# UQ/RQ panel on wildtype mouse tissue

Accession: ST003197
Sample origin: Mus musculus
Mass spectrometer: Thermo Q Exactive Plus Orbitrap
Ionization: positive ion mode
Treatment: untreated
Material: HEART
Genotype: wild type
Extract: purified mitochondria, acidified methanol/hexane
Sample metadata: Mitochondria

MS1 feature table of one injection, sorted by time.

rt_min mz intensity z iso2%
0.50 688.763 5.9e4 2 -
0.50 617.727 5.3e4 - -
0.50 761.287 3.7e4 - -
0.50 748.755 3.3e4 - -
0.50 687.231 2.8e4 - -
0.51 934.846 7.1e4 1 -
0.51 688.276 6.1e4 - -
0.51 807.813 6.0e4 2 -
0.51 786.286 4.4e4 - -
0.51 983.373 4.0e4 - -
0.51 736.932 3.3e4 - -
0.51 984.361 3.1e4 - -
0.51 637.705 2.9e4 - -
0.51 612.268 2.7e4 - -
0.51 867.324 2.4e4 2 -
0.51 819.822 6.3e4 2 -
0.51 619.241 5.2e4 - -
0.51 994.357 4.3e4 - -
0.51 898.843 3.1e4 - -
0.51 715.799 5.7e4 - -
0.51 660.246 4.2e4 - -
0.51 863.293 3.9e4 - -
0.51 794.269 2.9e4 - -
0.51 860.314 2.9e4 - -
0.51 990.368 2.7e4 - -
0.51 898.345 6.8e4 - -
0.51 622.220 6.1e4 2 -
0.51 732.325 5.6e4 - -
0.51 968.893 5.0e4 2 -
0.51 974.859 4.2e4 - -
0.51 609.736 3.6e4 - -
0.51 975.947 3.1e4 - -
0.51 954.733 2.9e4 - -
0.51 730.280 2.5e4 - -
0.51 995.347 2.4e4 - -
0.51 764.218 6.5e4 - -
0.51 981.867 5.9e4 2 -
0.51 855.825 5.7e4 - -
0.51 767.817 4.7e4 - -
0.51 675.722 4.4e4 1 -
0.51 970.419 4.3e4 - -
0.51 618.136 2.0e4 - -
0.52 975.806 5.0e4 - -
0.52 777.219 4.4e4 - -
0.52 676.233 4.2e4 - -
0.52 998.682 4.0e4 - -
0.52 637.339 3.7e4 - -
0.52 829.291 3.5e4 - -
0.52 625.716 3.1e4 - -
0.52 634.450 2.1e4 - -
0.52 983.865 3.2e4 - -
0.52 745.267 4.0e4 1 -
0.52 865.308 4.0e4 - -
0.52 769.521 2.6e4 - -
0.52 764.518 1.8e4 - -
0.52 601.170 1.6e4 - -
0.52 857.828 5.8e4 - -
0.52 864.820 3.9e4 - -
0.52 838.556 3.5e4 - -
0.52 780.279 2.1e4 - -
0.52 701.243 2.0e4 - -
0.52 801.683 1.9e4 - -
0.52 653.545 1.8e4 - -
0.53 757.249 7.0e4 - -
0.53 926.754 4.6e4 - -
0.53 686.210 2.5e4 - -
0.53 846.622 2.5e4 1 -
0.53 928.771 2.4e4 - -
0.53 807.573 2.1e4 - -
0.53 750.538 2.0e4 - -
0.53 722.504 1.7e4 - -
0.53 674.744 1.6e4 - -
0.53 621.170 1.6e4 - -
0.53 760.290 7.3e4 - -
0.53 823.143 5.6e4 1 50
0.53 841.551 4.2e4 - -
0.53 925.344 4.0e4 1 -
0.53 874.734 2.8e4 - -
0.53 630.549 2.7e4 - -
0.53 761.266 5.2e4 - -
0.53 687.242 4.3e4 - -
0.53 859.124 3.6e4 1 70
0.53 666.248 3.2e4 - -
0.53 696.166 3.1e4 - -
0.53 907.603 2.7e4 - -
0.53 863.565 2.7e4 - -
0.53 890.588 1.9e4 - -
0.53 792.221 7.0e4 - -
0.53 827.180 6.9e4 1 63
0.53 814.548 4.4e4 - -
0.53 880.589 3.7e4 1 -
0.53 625.515 2.7e4 1 -
0.53 809.596 2.4e4 - -
0.53 612.180 1.9e4 - -
0.54 766.259 5.3e4 - -
0.54 611.191 4.5e4 - -
0.54 805.267 2.6e4 - -
0.54 819.592 2.4e4 - -
0.54 864.305 2.0e4 - -
0.54 606.204 4.3e4 - -
0.54 747.098 3.3e4 - -
0.54 643.218 3.0e4 - -
0.54 689.217 2.8e4 1 -
0.54 711.220 1.7e4 - -
0.54 747.248 7.1e4 - -
0.54 843.144 2.6e4 - -
0.54 845.138 2.4e4 - -
0.54 834.241 2.3e4 - -
0.54 813.193 2.3e4 - -
0.54 725.242 1.9e4 - -
0.54 675.105 1.8e4 - -
0.54 649.203 1.6e4 - -
0.54 671.115 6.4e4 1 59
0.54 781.251 4.8e4 1 -
0.54 657.139 3.7e4 1 -
0.54 689.211 3.3e4 1 -
0.54 922.387 2.4e4 - -
0.55 693.090 4.6e4 - -
0.55 797.214 4.6e4 1 23
0.55 932.354 3.1e4 1 -
0.55 814.534 3.1e4 - -
0.55 868.327 2.3e4 - -
0.55 627.165 2.1e4 - -
0.55 699.186 2.0e4 - -
0.55 787.241 2.0e4 - -
0.55 758.223 5.5e4 - -
0.55 708.258 3.2e4 - -
0.55 774.184 2.2e4 - -
0.55 728.252 5.0e4 - -
0.55 626.255 4.5e4 - -
0.55 788.317 3.7e4 - -
0.55 722.239 1.9e4 - -
0.55 622.254 1.7e4 - -
0.55 648.242 1.7e4 - -
0.55 682.163 1.7e4 - -
0.56 612.123 4.3e4 - -
0.56 614.127 2.9e4 1 -
0.56 700.174 2.7e4 1 32
0.56 650.204 2.4e4 1 -
0.57 641.182 2.1e4 1 38
0.57 648.232 2.0e4 - -
0.59 931.521 1.9e4 - -
0.60 911.547 2.7e4 - -
0.62 688.346 1.7e4 1 -
0.62 752.539 1.7e4 - -
0.62 776.558 1.6e4 - -
0.63 742.541 3.3e4 - -
0.63 764.508 1.9e4 - -
0.64 816.686 5.8e4 - -
0.64 814.674 3.3e4 - -
0.64 926.524 2.1e4 - -
0.64 881.604 2.1e4 1 -
0.64 678.471 1.9e4 1 -
0.64 634.448 1.9e4 - -
0.64 806.571 3.0e4 - -
0.64 839.543 1.8e4 - -
0.65 743.544 1.7e4 - -
0.65 926.519 1.8e4 1 -
0.65 680.482 1.7e4 - -
0.65 813.702 5.5e4 - -
0.65 610.178 2.5e4 - -
0.66 927.759 1.9e4 - -
0.66 844.600 1.9e4 - -
0.67 616.464 2.0e4 1 -
0.67 913.630 3.8e4 - -
0.67 958.631 2.0e4 - -
0.68 816.677 6.6e4 - -
0.68 984.639 3.8e4 - -
0.68 914.621 2.0e4 - -
0.68 608.289 1.8e4 - -
0.68 796.564 1.7e4 - -
0.68 911.645 5.1e4 1 -
0.68 703.575 2.0e4 - -
0.68 933.613 1.7e4 - -
0.68 813.675 5.4e4 - -
0.68 902.750 2.1e4 - -
0.68 957.630 2.0e4 - -
0.68 870.595 2.2e4 1 -
0.68 985.644 2.1e4 1 -
0.68 634.459 1.8e4 - -
0.68 842.665 1.8e4 - -
0.68 764.527 1.8e4 - -
0.69 670.335 1.6e4 - -
0.69 809.420 4.6e4 1 -
0.69 693.303 2.2e4 - -
0.70 737.261 4.0e4 1 44
0.70 691.332 3.9e4 - -
0.70 669.329 2.1e4 - -
0.70 622.212 1.9e4 - -
0.70 704.287 1.9e4 1 -
0.70 780.556 1.7e4 - -
0.70 800.630 1.6e4 - -
0.70 638.159 2.7e4 - -
0.70 669.333 2.7e4 - -
0.70 610.249 2.6e4 - -
0.70 812.616 7.3e4 - -
0.70 616.186 6.5e4 1 -
0.70 623.369 4.5e4 1 -
0.70 817.669 3.4e4 - -
0.70 834.603 1.6e4 - -
0.70 610.261 3.2e4 1 -
0.70 632.227 2.5e4 1 -
0.71 926.757 3.3e4 - -
0.71 809.589 3.0e4 - -
0.71 621.217 2.2e4 - -
0.71 648.203 2.8e4 1 22
0.71 628.216 3.0e4 1 -
0.71 885.554 2.9e4 - -
0.71 858.517 2.3e4 - -
0.71 912.571 1.6e4 - -
0.72 931.519 3.2e4 - -
0.72 644.495 1.8e4 - -
0.72 928.772 1.7e4 1 -
0.72 931.526 3.5e4 - -
0.72 886.548 1.9e4 - -
0.72 783.571 2.8e4 - -
0.72 814.698 2.7e4 - -
0.72 859.526 2.3e4 - -
0.72 761.218 2.1e4 - -
0.72 878.568 1.8e4 - -
0.73 932.514 1.7e4 - -
0.73 874.743 1.7e4 - -
0.73 824.551 2.0e4 - -
0.73 854.574 2.0e4 - -
0.73 680.485 2.0e4 - -
0.73 876.550 1.9e4 - -
0.73 912.561 1.7e4 - -
0.73 865.579 1.6e4 - -
0.74 880.598 5.4e4 - -
0.74 926.744 2.8e4 - -
0.74 882.620 2.1e4 - -
0.74 833.442 1.8e4 - -
0.74 834.245 2.3e4 - -
0.74 625.519 2.7e4 - -
0.74 881.606 3.1e4 - -
0.74 824.562 2.0e4 1 -
0.74 947.501 2.0e4 - -
0.75 828.511 1.7e4 - -
0.75 878.565 1.6e4 - -
0.76 927.526 2.9e4 - -
0.76 813.676 4.8e4 - -
0.76 830.511 3.3e4 1 50
0.76 864.558 1.7e4 - -
0.76 807.580 1.6e4 - -
0.76 606.296 1.7e4 - -
0.77 813.700 5.7e4 - -
0.77 685.205 4.7e4 - -
0.77 764.527 1.6e4 - -
0.77 864.573 1.7e4 - -
0.78 813.524 5.2e4 - -
0.78 814.675 3.0e4 - -
0.80 816.690 6.0e4 - -
0.80 703.572 1.9e4 - -
0.80 846.620 3.1e4 - -
0.80 752.553 1.9e4 - -
0.81 876.527 1.7e4 1 -
0.81 774.606 1.7e4 - -
0.82 767.550 2.7e4 - -
0.82 809.595 1.9e4 - -
0.82 844.602 1.9e4 - -
0.82 746.578 1.7e4 - -
0.82 928.581 2.0e4 - -
0.83 876.545 1.7e4 - -
0.84 616.465 1.7e4 - -
0.84 813.549 4.3e4 - -
0.85 942.485 2.4e4 - -
0.85 860.524 1.7e4 - -
0.86 814.674 3.0e4 - -
0.86 610.184 2.9e4 - -
0.86 858.510 2.0e4 - -
0.87 813.702 5.5e4 - -
0.87 941.484 4.3e4 - -
0.88 834.242 2.4e4 - -
0.88 813.523 4.9e4 - -
0.89 623.322 6.1e4 1 42
0.89 796.556 5.8e4 1 22
0.90 703.577 1.6e4 - -
0.91 864.562 2.2e4 - -
0.92 886.546 1.9e4 - -
0.92 860.511 1.6e4 - -
0.93 813.548 4.8e4 - -
0.93 817.675 3.0e4 - -
0.93 626.522 1.6e4 - -
0.93 957.527 1.8e4 - -
0.94 813.524 5.0e4 - -
0.94 844.601 2.2e4 - -
0.94 764.508 2.1e4 - -
0.94 876.526 2.0e4 - -
0.96 804.562 1.7e4 - -
0.96 813.701 5.4e4 - -
0.96 876.538 1.7e4 - -
0.96 820.592 1.6e4 - -
0.97 957.521 1.8e4 - -
0.97 813.548 4.9e4 - -
0.97 776.562 2.3e4 - -
0.97 864.558 2.0e4 - -
0.97 931.518 2.5e4 - -
0.97 703.578 1.7e4 - -
1.00 688.521 4.7e4 1 16
1.00 732.544 2.7e4 - -
1.00 813.523 5.0e4 - -
1.01 604.538 5.5e4 - -
1.01 876.531 1.6e4 - -
1.01 722.504 2.2e4 - -
1.02 886.547 1.8e4 - -
1.03 732.553 1.9e4 - -
1.04 817.686 2.5e4 - -
1.04 926.524 2.2e4 - -
1.04 860.511 1.8e4 - -
1.04 804.563 1.7e4 - -
1.05 842.568 1.7e4 - -
1.06 813.701 5.4e4 - -
1.06 601.463 4.3e4 - -
1.06 926.521 2.4e4 - -
1.06 814.675 3.3e4 - -
1.06 957.527 1.8e4 - -
1.06 703.570 1.7e4 - -
1.07 774.601 2.1e4 - -
1.07 860.525 1.9e4 - -
1.07 816.698 5.2e4 - -
1.08 813.548 5.0e4 - -
1.08 813.676 4.9e4 - -
1.08 844.602 1.8e4 1 -
1.08 809.595 2.1e4 - -
1.09 752.552 2.0e4 - -
1.10 889.575 6.9e4 - -
1.10 874.720 1.7e4 - -
1.11 746.568 3.6e4 1 -
1.12 863.563 3.7e4 - -
1.13 703.552 2.8e4 - -
1.13 844.599 1.9e4 - -
1.13 943.488 1.8e4 - -
1.14 702.538 5.3e4 - -
1.16 858.510 2.0e4 - -
1.16 703.563 1.8e4 - -
1.17 659.514 4.1e4 - -
1.17 844.602 1.8e4 - -
1.18 876.533 1.6e4 - -
1.18 813.676 5.2e4 - -
1.18 752.547 2.0e4 - -
1.20 814.673 3.2e4 - -
1.20 864.558 2.2e4 - -
1.21 844.600 1.8e4 - -
1.21 764.509 2.1e4 - -
1.21 926.522 2.5e4 - -
1.22 616.482 1.7e4 - -
1.22 876.537 1.6e4 - -
1.22 834.521 1.7e4 1 -
1.23 886.546 1.8e4 - -
1.23 931.528 1.6e4 - -
1.24 860.511 1.8e4 - -
1.24 813.675 4.8e4 - -
1.25 813.701 5.3e4 - -
1.26 858.510 2.1e4 - -
1.26 813.525 5.4e4 - -
1.26 804.561 2.3e4 - -
1.26 860.511 1.7e4 - -
1.27 839.543 2.2e4 - -
1.27 749.522 1.6e4 - -
1.27 816.690 6.4e4 - -
1.28 687.200 1.9e4 - -
1.28 844.604 1.9e4 - -
1.29 813.675 5.1e4 - -
1.29 814.700 2.8e4 - -
1.29 652.537 4.7e4 1 -
1.29 957.527 1.8e4 - -
1.29 752.557 1.8e4 1 -
1.30 931.519 2.4e4 - -
1.30 684.203 6.4e4 - -
1.30 759.223 4.3e4 - -
1.30 860.512 1.7e4 - -
1.30 876.534 1.6e4 - -
1.31 813.523 5.0e4 - -
1.31 890.577 2.2e4 - -
1.31 776.558 1.8e4 - -
1.31 804.564 2.2e4 - -
1.32 813.701 5.4e4 - -
1.33 764.509 1.8e4 - -
1.34 693.524 1.6e4 - -
1.34 774.603 1.7e4 - -
1.35 764.528 1.6e4 - -
1.35 865.580 1.7e4 - -
1.35 885.554 2.4e4 - -
1.35 736.573 1.6e4 - -
1.36 813.548 5.1e4 - -
1.36 672.527 5.1e4 1 -
1.36 796.561 1.7e4 - -
1.36 804.559 2.2e4 - -
1.36 749.531 1.8e4 - -
1.37 886.548 1.7e4 - -
1.38 716.550 3.7e4 1 -
1.39 813.548 4.8e4 - -
1.39 719.543 3.8e4 - -
1.39 686.201 3.7e4 - -
1.40 764.507 2.0e4 - -
1.40 881.606 2.8e4 1 -
1.41 752.553 2.1e4 - -
1.41 927.759 2.2e4 - -
1.41 844.601 2.1e4 - -
1.42 631.560 1.6e4 - -
